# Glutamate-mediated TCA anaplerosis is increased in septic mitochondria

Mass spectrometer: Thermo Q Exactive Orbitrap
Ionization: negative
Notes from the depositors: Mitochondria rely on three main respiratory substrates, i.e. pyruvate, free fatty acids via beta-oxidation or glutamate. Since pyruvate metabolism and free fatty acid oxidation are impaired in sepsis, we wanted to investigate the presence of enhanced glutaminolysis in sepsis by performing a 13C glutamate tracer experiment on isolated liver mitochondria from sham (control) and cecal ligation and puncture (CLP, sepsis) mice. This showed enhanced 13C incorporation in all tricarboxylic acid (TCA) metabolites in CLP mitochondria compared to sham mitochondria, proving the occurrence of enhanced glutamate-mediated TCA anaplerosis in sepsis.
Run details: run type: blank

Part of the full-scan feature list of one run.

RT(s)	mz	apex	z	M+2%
1726	281.224	2.6e5	-	-
1726	521.371	2.3e5	-	-
1726	294.172	2.2e5	-	-
1726	449.363	1.6e5	-	-
1727	255.247	7.6e5	-	-
1727	602.528	5.4e5	-	-
1727	589.516	3.9e5	-	-
1727	255.204	2.3e5	-	-
1727	353.232	2.2e5	-	-
1727	540.509	2.0e5	-	-
1727	72.739	2.0e5	-	-
1727	338.235	1.6e5	-	-
1727	501.244	1.6e5	-	-
1727	172.143	9.8e5	-	-
1727	252.198	4.4e5	-	-
1727	344.245	4.3e5	-	-
1727	679.636	1.7e5	-	-
1728	255.243	1.2e6	-	-
1728	72.627	5.4e5	-	-
1728	569.528	3.3e5	-	-
1728	255.213	2.3e5	-	-
1728	1012.786	2.3e5	-	-
1728	192.140	2.9e5	-	-
1728	255.255	2.4e5	-	-
1728	183.139	2.3e5	-	-
1728	526.449	1.6e5	-	-
1729	248.167	1.1e6	1	-
1729	413.376	1.8e5	-	-
1729	249.151	3.1e6	1	-
1729	384.240	5.1e5	-	-
1729	255.292	1.8e5	-	-
1729	213.075	1.7e5	-	-
1729	255.089	1.6e5	-	-
1729	511.185	1.5e5	-	-
1729	372.332	1.5e5	-	-
1730	255.249	5.1e5	-	-
1730	72.627	3.3e5	-	-
1730	371.191	2.4e5	-	-
1730	680.595	1.9e5	-	-
1730	794.733	1.9e5	-	-
1730	424.356	1.7e5	-	-
1730	256.426	1.6e5	-	-
1730	115.077	1.5e5	-	-
1731	284.224	3.1e5	-	-
1731	651.605	1.5e5	-	-
1731	255.262	1.5e5	-	-
1731	371.329	6.1e5	-	-
1731	288.219	3.2e5	-	-
1731	460.333	1.9e5	-	-
1731	228.198	1.6e5	-	-
1732	295.138	9.6e5	1	-
1732	309.256	9.5e5	1	-
1732	313.239	5.2e5	-	-
1732	601.525	1.2e6	-	-
1732	316.258	2.3e5	-	-
1732	267.234	1.6e5	-	-
1733	341.180	2.0e5	-	-
1733	285.201	1.9e5	-	-
1733	540.465	3.2e5	-	-
1733	385.272	2.5e5	-	-
1733	79.958	2.0e5	-	-
1733	119.025	1.6e5	-	-
1733	340.250	1.5e5	-	-
1734	588.512	1.8e6	-	-
1734	529.449	3.0e5	-	-
1734	323.118	2.4e5	-	-
1734	457.386	2.2e5	-	-
1734	419.318	2.1e5	-	-
1734	265.230	1.7e5	-	-
1734	370.240	1.7e5	-	-
1734	130.051	1.5e5	-	-
1734	268.229	1.5e5	-	-
1735	375.303	1.7e5	-	-
1735	439.319	1.6e5	-	-
1736	109.066	1.9e5	-	-
1736	463.319	1.6e5	-	-
1736	338.271	5.8e5	1	-
1736	317.140	4.1e5	-	-
1736	337.287	4.0e5	-	-
1736	412.356	2.7e5	-	-
1736	220.171	2.3e5	-	-
1736	255.252	2.1e5	-	-
1737	347.235	3.0e6	1	-
1737	194.119	1.2e6	-	-
1737	409.308	7.5e5	1	-
1737	256.245	4.1e5	-	-
1737	538.449	1.8e5	-	-
1737	213.075	1.7e5	-	-
1737	745.620	1.7e5	-	-
1737	255.211	1.6e5	-	-
1737	679.509	1.5e5	-	-
1738	263.166	3.4e5	-	-
1738	349.250	2.3e5	-	-
1738	339.244	1.6e5	-	-
1739	701.594	2.9e5	-	-
1739	297.113	7.5e5	-	-
1739	457.386	2.3e5	-	-
1740	220.135	4.1e5	-	-
1740	393.219	3.2e5	-	-
1740	287.235	1.8e5	-	-
1740	393.295	1.5e5	-	-
1740	256.231	3.5e5	-	-
1740	483.455	1.6e5	-	-
1741	313.079	1.1e6	-	-
1741	297.048	3.0e5	-	-
1741	371.329	2.1e6	1	-
1741	358.261	5.6e5	1	-
1741	296.224	2.7e5	-	-
1741	91.022	2.7e5	-	-
1741	354.266	2.2e5	-	-
1741	314.079	1.8e5	-	-
1742	285.208	1.2e6	1	-
1742	283.138	1.1e6	1	-
1742	477.397	7.0e5	1	-
1742	227.214	3.5e5	-	-
1742	267.197	1.8e5	-	-
1742	309.208	1.7e5	-	-
1743	149.061	5.7e5	-	-
1743	281.136	1.7e5	-	-
1744	257.132	9.8e5	1	27
1744	255.198	6.0e5	1	-
1744	220.148	3.2e5	-	-
1744	352.250	5.5e5	1	-
1745	238.146	6.0e5	-	-
1745	302.235	4.8e5	-	-
1745	313.214	2.0e5	-	-
1746	287.224	3.1e5	-	-
1746	393.296	1.7e5	-	-
1746	212.072	2.3e5	-	-
1748	358.240	3.3e6	1	-
1748	383.256	1.7e6	1	-
1748	419.233	3.2e5	-	-
1748	359.085	2.9e5	-	-
1748	329.201	2.5e5	-	-
1748	387.243	2.3e5	-	-
1748	421.236	1.8e5	-	-
1748	311.198	1.8e5	-	-
1748	367.214	1.5e5	-	-
1748	607.507	1.5e5	-	-
1748	128.108	1.9e6	1	-
1748	315.255	1.2e6	-	-
1748	222.151	1.1e6	1	-
1748	353.282	2.7e5	-	-
1749	401.303	1.5e5	-	-
1750	229.182	3.3e5	-	-
1750	361.251	2.7e5	-	-
1750	264.198	2.6e5	-	-
1750	396.313	1.6e5	-	-
1750	457.385	4.7e5	-	-
1751	355.309	2.4e5	-	-
1751	243.197	2.3e5	-	-
1751	415.330	2.3e5	-	-
1751	270.208	1.9e5	-	-
1751	213.075	1.5e5	-	-
1753	395.366	6.6e5	1	-
1753	626.549	4.3e5	-	-
1753	456.390	2.4e5	-	-
1753	111.009	1.5e5	-	-
1754	423.324	6.8e5	1	-
1754	326.235	4.8e5	1	-
1754	345.016	1.9e5	-	-
1754	323.110	1.5e5	-	-
1754	326.271	3.8e5	1	-
1754	365.282	3.4e5	-	-
1754	371.245	2.5e5	-	-
1754	458.422	1.6e5	-	-
1755	473.398	4.2e5	-	-
1755	418.319	3.6e5	-	-
1755	558.496	2.1e5	-	-
1755	682.656	1.8e5	-	-
1755	383.221	1.6e5	-	-
1755	455.387	7.2e5	-	-
1755	306.208	5.4e5	1	-
1756	353.318	1.3e6	-	-
1756	354.266	4.8e5	1	-
1756	251.166	4.2e5	1	-
1757	501.429	3.8e5	-	-
1757	458.422	2.0e5	-	-
1757	268.193	1.8e5	-	-
1757	108.046	1.6e5	-	-
1758	234.159	1.4e6	-	-
1758	129.092	2.9e5	-	-
1758	541.497	2.2e5	-	-
1758	769.714	1.8e5	-	-
1758	371.329	1.5e6	1	-
1758	181.010	2.8e5	-	-
1758	350.235	1.9e5	-	-
1758	365.246	1.5e5	-	-
1759	300.275	8.6e5	-	-
1759	369.277	6.2e5	1	-
1759	443.387	1.9e6	-	-
1759	557.492	6.3e5	-	-
1759	243.191	5.3e5	-	-
1759	399.324	4.2e5	-	-
1760	354.322	3.0e5	-	-
1760	309.256	2.0e5	-	-
1760	288.219	1.1e6	1	-
1760	441.371	1.0e6	-	-
1760	485.434	8.6e5	1	-
1760	337.287	5.0e5	1	-
